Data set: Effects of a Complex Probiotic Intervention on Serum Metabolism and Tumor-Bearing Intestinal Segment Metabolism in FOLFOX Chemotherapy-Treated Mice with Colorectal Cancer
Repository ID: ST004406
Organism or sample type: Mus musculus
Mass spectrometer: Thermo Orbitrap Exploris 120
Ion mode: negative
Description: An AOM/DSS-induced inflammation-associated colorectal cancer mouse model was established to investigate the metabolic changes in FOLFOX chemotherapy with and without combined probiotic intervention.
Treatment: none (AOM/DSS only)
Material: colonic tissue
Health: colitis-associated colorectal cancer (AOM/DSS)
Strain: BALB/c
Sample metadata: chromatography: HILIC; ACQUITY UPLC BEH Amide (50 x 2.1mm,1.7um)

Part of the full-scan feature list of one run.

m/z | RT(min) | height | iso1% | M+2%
251.015 | 1.32 | 2.4e5 | - | -
193.879 | 1.32 | 2.3e5 | - | -
137.891 | 1.32 | 2.1e5 | - | -
173.885 | 1.32 | 2.1e5 | - | -
313.943 | 1.32 | 2.1e5 | - | -
205.035 | 1.32 | 1.7e5 | - | -
371.243 | 1.32 | 1.6e5 | - | -
118.014 | 1.32 | 1.6e5 | - | -
315.940 | 1.32 | 1.5e5 | - | -
193.024 | 1.32 | 1.4e5 | - | -
793.533 | 1.32 | 1.2e5 | - | -
130.957 | 1.32 | 1.2e5 | - | -
819.547 | 1.32 | 1.2e5 | - | -
843.548 | 1.32 | 1.2e5 | - | -
209.853 | 1.32 | 1.1e5 | - | -
177.905 | 1.33 | 2.8e5 | - | -
156.066 | 1.33 | 2.5e5 | - | -
821.563 | 1.33 | 2.0e5 | - | -
329.917 | 1.33 | 1.9e5 | - | -
326.109 | 1.33 | 1.9e5 | - | -
744.555 | 1.33 | 1.3e5 | - | -
581.307 | 1.34 | 3.8e5 | - | -
306.007 | 1.34 | 2.3e5 | - | -
179.902 | 1.34 | 2.0e5 | - | -
494.287 | 1.34 | 1.8e5 | - | -
195.876 | 1.34 | 1.5e5 | - | -
194.986 | 1.34 | 1.4e5 | - | -
190.050 | 1.34 | 1.4e5 | - | -
742.536 | 1.34 | 1.3e5 | - | -
85.004 | 1.34 | 1.2e5 | - | -
283.255 | 1.34 | 1.2e5 | - | -
247.071 | 1.34 | 1.1e5 | - | -
353.232 | 1.35 | 1.2e6 | 25 | -
416.227 | 1.35 | 5.0e5 | 23 | -
192.989 | 1.35 | 4.3e5 | - | -
795.547 | 1.35 | 3.4e5 | - | -
552.270 | 1.35 | 2.6e5 | 43 | -
391.284 | 1.35 | 2.1e5 | - | -
377.256 | 1.35 | 1.9e5 | - | -
163.039 | 1.35 | 1.8e5 | - | -
238.084 | 1.35 | 1.6e5 | - | -
411.190 | 1.35 | 1.3e5 | - | -
786.506 | 1.35 | 1.0e5 | - | -
588.215 | 1.36 | 1.7e6 | 28 | 44
129.019 | 1.36 | 1.2e6 | - | -
615.233 | 1.36 | 1.0e6 | 36 | 15
229.047 | 1.36 | 9.4e5 | - | -
112.985 | 1.36 | 9.2e5 | - | -
114.019 | 1.36 | 6.2e5 | - | -
517.281 | 1.36 | 5.6e5 | - | -
528.271 | 1.36 | 4.1e5 | 30 | -
137.035 | 1.36 | 4.1e5 | - | -
156.004 | 1.36 | 4.0e5 | - | -
192.958 | 1.36 | 2.3e5 | - | -
782.211 | 1.36 | 2.1e5 | - | -
160.040 | 1.36 | 2.0e5 | - | -
784.208 | 1.36 | 1.9e5 | - | -
256.019 | 1.36 | 1.7e5 | - | -
386.228 | 1.36 | 1.5e5 | - | -
646.174 | 1.36 | 1.4e5 | - | -
743.519 | 1.36 | 1.4e5 | - | -
161.913 | 1.36 | 1.4e5 | - | -
293.051 | 1.36 | 1.3e5 | - | -
766.237 | 1.36 | 1.2e5 | - | -
761.532 | 1.36 | 1.2e5 | - | -
749.529 | 1.36 | 1.1e5 | - | -
100.004 | 1.38 | 1.2e6 | - | -
599.260 | 1.38 | 1.2e6 | 30 | -
253.092 | 1.38 | 8.2e5 | - | -
144.030 | 1.38 | 7.2e5 | - | -
94.980 | 1.38 | 6.5e5 | - | -
206.081 | 1.38 | 3.6e5 | - | -
231.044 | 1.38 | 3.3e5 | - | -
596.286 | 1.38 | 2.6e5 | - | -
673.192 | 1.38 | 1.7e5 | - | -
324.038 | 1.38 | 1.7e5 | - | -
303.082 | 1.38 | 1.5e5 | - | -
648.171 | 1.38 | 1.1e5 | - | -
116.972 | 1.39 | 6.4e5 | - | -
555.292 | 1.39 | 3.9e5 | - | -
328.096 | 1.39 | 3.5e5 | - | -
118.969 | 1.39 | 2.2e5 | - | -
199.037 | 1.39 | 1.7e5 | - | -
93.034 | 1.39 | 1.2e5 | - | -
182.988 | 1.39 | 1.2e5 | - | -
181.036 | 1.40 | 1.4e6 | - | -
512.267 | 1.40 | 7.6e5 | 29 | -
166.013 | 1.40 | 2.4e5 | - | -
189.112 | 1.40 | 2.1e5 | - | -
339.057 | 1.40 | 2.0e5 | - | -
268.030 | 1.40 | 2.0e5 | - | -
327.766 | 1.40 | 1.2e5 | - | -
130.998 | 1.40 | 1.1e5 | - | -
190.035 | 1.41 | 6.9e5 | - | -
217.033 | 1.41 | 2.3e5 | - | -
132.946 | 1.41 | 2.2e5 | - | -
204.924 | 1.42 | 1.9e5 | - | -
285.269 | 1.42 | 1.4e5 | - | -
114.934 | 1.42 | 1.1e5 | - | -
251.078 | 1.43 | 8.4e5 | - | -
102.019 | 1.43 | 4.0e5 | - | -
294.008 | 1.43 | 3.3e5 | - | -
471.240 | 1.43 | 2.1e5 | - | -
551.266 | 1.43 | 1.5e5 | - | -
230.024 | 1.43 | 1.5e5 | - | -
225.007 | 1.43 | 1.5e5 | - | -
130.014 | 1.44 | 1.5e6 | - | -
162.939 | 1.44 | 9.4e5 | - | -
220.897 | 1.44 | 1.5e5 | - | -
256.044 | 1.44 | 1.5e5 | - | -
309.982 | 1.44 | 1.3e5 | - | -
222.963 | 1.44 | 1.2e5 | - | -
305.048 | 1.44 | 1.2e5 | - | -
393.194 | 1.44 | 1.1e5 | - | -
98.020 | 1.45 | 3.1e5 | - | -
311.167 | 1.45 | 2.6e5 | - | -
309.206 | 1.45 | 1.6e5 | - | -
261.133 | 1.46 | 7.0e5 | 13 | -
325.183 | 1.46 | 4.7e5 | - | -
188.034 | 1.46 | 1.5e5 | - | -
592.361 | 1.48 | 2.4e5 | 63 | -
593.368 | 1.48 | 2.3e5 | 34 | -
195.010 | 1.48 | 2.2e5 | - | -
324.952 | 1.48 | 2.0e5 | - | -
139.026 | 1.48 | 1.4e5 | - | -
342.922 | 1.48 | 1.1e5 | - | -
282.967 | 1.49 | 1.7e6 | 11 | 10
243.170 | 1.49 | 1.6e6 | 12 | -
164.021 | 1.49 | 9.6e5 | - | -
259.042 | 1.49 | 8.3e5 | - | -
193.013 | 1.49 | 7.4e5 | - | -
367.944 | 1.49 | 5.4e5 | - | -
220.031 | 1.49 | 4.5e5 | - | -
237.054 | 1.49 | 4.3e5 | - | -
97.004 | 1.49 | 4.0e5 | - | -
114.030 | 1.49 | 3.9e5 | - | -
345.963 | 1.49 | 3.6e5 | - | -
165.019 | 1.49 | 3.5e5 | - | -
351.970 | 1.49 | 3.1e5 | - | -
214.995 | 1.49 | 3.0e5 | - | -
329.988 | 1.49 | 2.9e5 | - | -
239.039 | 1.49 | 2.6e5 | - | -
340.925 | 1.49 | 2.4e5 | - | -
278.050 | 1.49 | 2.3e5 | - | -
242.013 | 1.49 | 2.3e5 | - | -
383.918 | 1.49 | 2.0e5 | - | -
158.033 | 1.49 | 1.8e5 | - | -
403.055 | 1.49 | 1.7e5 | - | -
357.997 | 1.49 | 1.7e5 | - | -
160.935 | 1.49 | 1.5e5 | - | -
230.968 | 1.49 | 1.5e5 | - | -
140.010 | 1.49 | 1.2e5 | - | -
315.056 | 1.49 | 1.2e5 | - | -
256.068 | 1.49 | 1.2e5 | - | -
400.989 | 1.49 | 1.1e5 | - | -
468.895 | 1.49 | 1.1e5 | - | -
294.023 | 1.49 | 1.1e5 | - | -
373.970 | 1.49 | 1.0e5 | - | -
385.016 | 1.49 | 1.0e5 | - | -
98.020 | 1.50 | 4.0e5 | - | -
192.066 | 1.50 | 1.7e5 | - | -
452.921 | 1.50 | 1.4e5 | - | -
572.315 | 1.50 | 1.2e5 | - | -
129.055 | 1.51 | 6.9e5 | - | -
117.928 | 1.51 | 2.3e5 | - | -
484.362 | 1.51 | 1.5e5 | - | -
157.980 | 1.51 | 1.4e5 | - | -
181.050 | 1.51 | 1.3e5 | - | -
593.871 | 1.51 | 1.3e5 | 60 | -
523.314 | 1.51 | 1.1e5 | - | -
233.029 | 1.52 | 4.3e5 | - | -
371.242 | 1.52 | 3.0e5 | - | -
198.907 | 1.52 | 2.4e5 | - | -
224.048 | 1.52 | 2.1e5 | - | -
197.012 | 1.52 | 1.5e5 | - | -
550.332 | 1.52 | 1.3e5 | - | -
234.062 | 1.52 | 1.2e5 | - | -
297.152 | 1.52 | 1.2e5 | - | -
155.983 | 1.53 | 4.3e5 | - | -
225.926 | 1.53 | 3.4e5 | - | -
162.041 | 1.53 | 2.1e5 | - | -
342.093 | 1.53 | 1.5e5 | - | -
160.993 | 1.53 | 1.3e5 | - | -
235.011 | 1.53 | 1.2e5 | - | -
434.238 | 1.53 | 1.1e5 | - | -
580.361 | 1.53 | 1.1e5 | - | -
101.034 | 1.53 | 1.1e5 | - | -
102.031 | 1.54 | 5.8e5 | - | -
219.038 | 1.54 | 3.6e5 | - | -
183.001 | 1.54 | 2.9e5 | - | -
99.021 | 1.54 | 2.2e5 | - | -
227.014 | 1.54 | 2.2e5 | - | -
171.957 | 1.54 | 2.0e5 | - | -
176.980 | 1.54 | 1.7e5 | - | -
457.225 | 1.54 | 1.1e5 | - | -
466.329 | 1.54 | 1.1e5 | - | -
179.955 | 1.54 | 1.1e5 | - | -
180.027 | 1.55 | 7.8e5 | - | -
263.139 | 1.55 | 4.9e5 | - | -
374.174 | 1.55 | 2.9e5 | - | -
191.078 | 1.55 | 2.3e5 | - | -
476.311 | 1.55 | 2.0e5 | - | -
305.054 | 1.55 | 1.9e5 | - | -
242.995 | 1.55 | 1.7e5 | - | -
198.975 | 1.55 | 1.4e5 | - | -
516.289 | 1.55 | 1.0e5 | - | -
437.169 | 1.56 | 4.9e5 | 21 | -
410.150 | 1.56 | 2.4e5 | - | -
332.072 | 1.56 | 2.2e5 | - | -
185.038 | 1.56 | 2.0e5 | - | -
213.916 | 1.56 | 1.6e5 | - | -
257.042 | 1.56 | 1.1e5 | - | -
224.961 | 1.58 | 1.5e6 | - | -
141.980 | 1.58 | 8.2e5 | - | -
240.935 | 1.58 | 5.5e5 | - | -
261.126 | 1.58 | 5.3e5 | - | -
302.957 | 1.58 | 4.0e5 | - | -
290.051 | 1.58 | 3.2e5 | - | -
197.942 | 1.58 | 3.1e5 | - | -
256.012 | 1.58 | 2.4e5 | - | -
318.931 | 1.58 | 2.2e5 | - | -
187.050 | 1.58 | 1.4e5 | - | -
179.037 | 1.58 | 1.3e5 | - | -
461.322 | 1.58 | 1.2e5 | - | -
434.302 | 1.58 | 1.2e5 | - | -
261.043 | 1.58 | 1.2e5 | - | -
260.998 | 1.58 | 1.2e5 | - | -
192.033 | 1.58 | 1.1e5 | - | -
98.020 | 1.59 | 5.2e5 | - | -
458.347 | 1.59 | 4.4e5 | - | -
276.071 | 1.59 | 3.2e5 | - | -
524.317 | 1.59 | 2.6e5 | - | -
952.657 | 1.59 | 2.4e5 | - | -
272.040 | 1.59 | 2.2e5 | - | -
543.317 | 1.59 | 1.8e5 | - | -
950.646 | 1.59 | 1.6e5 | - | -
372.212 | 1.59 | 1.3e5 | - | -
285.169 | 1.59 | 1.3e5 | - | -
546.298 | 1.59 | 1.2e5 | - | -
434.266 | 1.59 | 1.2e5 | - | -
511.321 | 1.59 | 1.1e5 | - | -
874.661 | 1.60 | 1.3e6 | 48 | 19
443.255 | 1.60 | 1.2e6 | 26 | 29
470.274 | 1.60 | 9.3e5 | 30 | -
506.310 | 1.60 | 4.7e5 | 36 | -
178.050 | 1.60 | 2.8e5 | - | -
100.029 | 1.60 | 2.5e5 | - | -
465.237 | 1.60 | 2.4e5 | - | -
910.698 | 1.60 | 2.2e5 | 56 | -
284.033 | 1.60 | 1.5e5 | - | -
184.097 | 1.60 | 1.4e5 | - | -
217.061 | 1.60 | 1.4e5 | - | -
435.209 | 1.60 | 1.3e5 | - | -
959.638 | 1.60 | 1.2e5 | - | -
508.231 | 1.60 | 1.1e5 | - | -
872.647 | 1.61 | 1.5e6 | 52 | -
845.628 | 1.61 | 1.1e6 | 72 | -
847.641 | 1.61 | 1.1e6 | 48 | 36
188.092 | 1.61 | 8.9e5 | - | -
503.266 | 1.61 | 8.1e5 | 31 | -
223.075 | 1.61 | 7.4e5 | - | -
182.075 | 1.61 | 3.9e5 | - | -
268.059 | 1.61 | 3.2e5 | - | -
450.297 | 1.61 | 3.2e5 | - | -
489.281 | 1.61 | 3.1e5 | - | -
289.066 | 1.61 | 2.8e5 | - | -
908.683 | 1.61 | 2.4e5 | 48 | -
265.084 | 1.61 | 2.3e5 | - | -
241.039 | 1.61 | 2.3e5 | - | -
180.033 | 1.61 | 2.1e5 | - | -
97.040 | 1.61 | 1.9e5 | - | -
143.071 | 1.61 | 1.8e5 | - | -
481.211 | 1.61 | 1.7e5 | - | -
585.325 | 1.61 | 1.5e5 | - | -
202.053 | 1.61 | 1.2e5 | - | -
930.602 | 1.61 | 1.2e5 | - | -
932.615 | 1.61 | 1.1e5 | - | -
867.656 | 1.62 | 4.4e5 | 54 | -
176.038 | 1.62 | 3.9e5 | - | -
140.986 | 1.62 | 2.0e5 | - | -
843.612 | 1.62 | 2.0e5 | - | -
870.630 | 1.62 | 2.0e5 | - | -
505.254 | 1.62 | 1.7e5 | - | -
492.255 | 1.62 | 1.6e5 | - | -
243.027 | 1.62 | 1.3e5 | - | -
957.622 | 1.62 | 1.3e5 | - | -
973.597 | 1.62 | 1.1e5 | - | -
857.672 | 1.62 | 1.1e5 | - | -
764.597 | 1.63 | 4.8e5 | - | -
739.550 | 1.63 | 4.7e5 | 40 | 37
843.657 | 1.63 | 4.1e5 | 52 | -
469.192 | 1.63 | 2.7e5 | - | -
406.196 | 1.63 | 2.1e5 | - | -
213.066 | 1.63 | 1.6e5 | - | -
442.173 | 1.63 | 1.5e5 | - | -
248.079 | 1.63 | 1.4e5 | - | -
98.031 | 1.63 | 1.2e5 | - | -
197.807 | 1.63 | 1.1e5 | - | -
802.605 | 1.63 | 1.1e5 | - | -
333.111 | 1.64 | 1.3e6 | 15 | -
396.106 | 1.64 | 8.9e5 | - | -
177.040 | 1.64 | 5.9e5 | - | -
172.097 | 1.64 | 5.7e5 | - | -
841.641 | 1.64 | 3.3e5 | 55 | -
844.615 | 1.64 | 3.0e5 | - | -
294.048 | 1.64 | 2.9e5 | - | -
87.045 | 1.64 | 2.7e5 | - | -
131.034 | 1.65 | 3.4e5 | - | -
219.977 | 1.65 | 3.2e5 | - | -
273.006 | 1.65 | 3.0e5 | - | -
369.088 | 1.65 | 1.7e5 | - | -
817.598 | 1.65 | 1.6e5 | - | -
199.037 | 1.66 | 6.3e5 | - | -
815.625 | 1.66 | 6.0e5 | 45 | -
818.599 | 1.66 | 4.9e5 | 62 | -
142.025 | 1.66 | 4.3e5 | - | -
227.201 | 1.66 | 3.3e5 | - | -
820.615 | 1.66 | 3.2e5 | 40 | -
817.641 | 1.66 | 3.1e5 | 56 | -
283.190 | 1.66 | 3.0e5 | - | -
163.061 | 1.66 | 2.3e5 | - | -
201.033 | 1.66 | 1.8e5 | - | -
208.061 | 1.66 | 1.7e5 | - | -
138.016 | 1.66 | 1.7e5 | - | -
195.932 | 1.66 | 1.3e5 | - | -
240.035 | 1.67 | 4.7e5 | - | -
321.067 | 1.67 | 3.3e5 | - | -
258.072 | 1.67 | 2.1e5 | - | -
206.974 | 1.67 | 1.7e5 | - | -
346.053 | 1.67 | 1.5e5 | - | -
101.980 | 1.67 | 1.5e5 | - | -
403.083 | 1.67 | 1.4e5 | - | -
792.583 | 1.69 | 1.6e6 | 47 | 14
386.074 | 1.69 | 8.9e5 | 16 | -
285.206 | 1.69 | 4.1e5 | - | -
371.242 | 1.69 | 3.3e5 | - | -
236.991 | 1.69 | 3.0e5 | - | -
154.947 | 1.69 | 2.3e5 | - | -
380.027 | 1.69 | 2.1e5 | - | -
354.038 | 1.69 | 1.7e5 | - | -
434.238 | 1.69 | 1.7e5 | - | -
203.999 | 1.69 | 1.6e5 | - | -
429.060 | 1.69 | 1.6e5 | - | -
283.027 | 1.69 | 1.2e5 | - | -
112.003 | 1.69 | 1.2e5 | - | -
809.495 | 1.69 | 1.1e5 | - | -
234.975 | 1.69 | 1.1e5 | - | -
159.965 | 1.69 | 1.1e5 | - | -
787.594 | 1.70 | 1.4e6 | 48 | -
151.039 | 1.70 | 1.0e6 | - | -
790.569 | 1.70 | 9.4e5 | 58 | -
275.031 | 1.70 | 5.5e5 | - | -
159.029 | 1.70 | 4.7e5 | - | -
203.022 | 1.70 | 4.6e5 | - | -
767.569 | 1.70 | 4.2e5 | 30 | -
253.048 | 1.70 | 4.1e5 | - | -
143.991 | 1.70 | 3.6e5 | - | -
107.050 | 1.70 | 3.1e5 | - | -
172.957 | 1.70 | 2.8e5 | - | -
272.056 | 1.70 | 2.6e5 | - | -
420.124 | 1.70 | 2.5e5 | - | -
291.004 | 1.70 | 2.4e5 | - | -
379.098 | 1.70 | 1.7e5 | - | -
561.168 | 1.70 | 1.7e5 | - | -
351.083 | 1.70 | 1.6e5 | - | -
325.054 | 1.70 | 1.3e5 | - | -
453.153 | 1.71 | 8.6e5 | - | -
327.133 | 1.71 | 6.4e5 | - | -
532.375 | 1.71 | 5.9e5 | - | -
544.375 | 1.71 | 5.1e5 | - | -
775.594 | 1.71 | 3.9e5 | - | -
99.006 | 1.71 | 3.5e5 | - | -
382.079 | 1.71 | 3.3e5 | - | -
142.050 | 1.71 | 3.0e5 | - | -
405.263 | 1.71 | 2.5e5 | - | -
148.043 | 1.71 | 2.3e5 | - | -
213.087 | 1.71 | 2.2e5 | - | -
211.027 | 1.71 | 2.1e5 | - | -
184.061 | 1.71 | 1.7e5 | - | -
113.024 | 1.71 | 1.5e5 | - | -
778.568 | 1.71 | 1.5e5 | - | -
284.266 | 1.72 | 1.1e6 | - | -
115.039 | 1.72 | 9.1e5 | - | -
849.530 | 1.72 | 4.9e5 | 51 | -
159.056 | 1.72 | 4.6e5 | - | -
202.025 | 1.72 | 3.6e5 | - | -
865.504 | 1.72 | 3.3e5 | 65 | -
822.510 | 1.72 | 3.2e5 | 64 | 42
853.605 | 1.72 | 3.1e5 | - | -
154.050 | 1.72 | 3.1e5 | - | -
235.973 | 1.72 | 2.5e5 | - | -
81.949 | 1.72 | 2.4e5 | - | -
840.485 | 1.72 | 1.6e5 | - | -
484.128 | 1.72 | 1.2e5 | - | -
84.620 | 1.73 | 1.7e6 | - | -
361.123 | 1.73 | 1.6e6 | 17 | -
800.589 | 1.73 | 1.6e6 | 51 | 12
843.582 | 1.73 | 1.2e6 | 44 | -
762.540 | 1.73 | 8.9e5 | - | -
84.732 | 1.73 | 7.2e5 | - | -
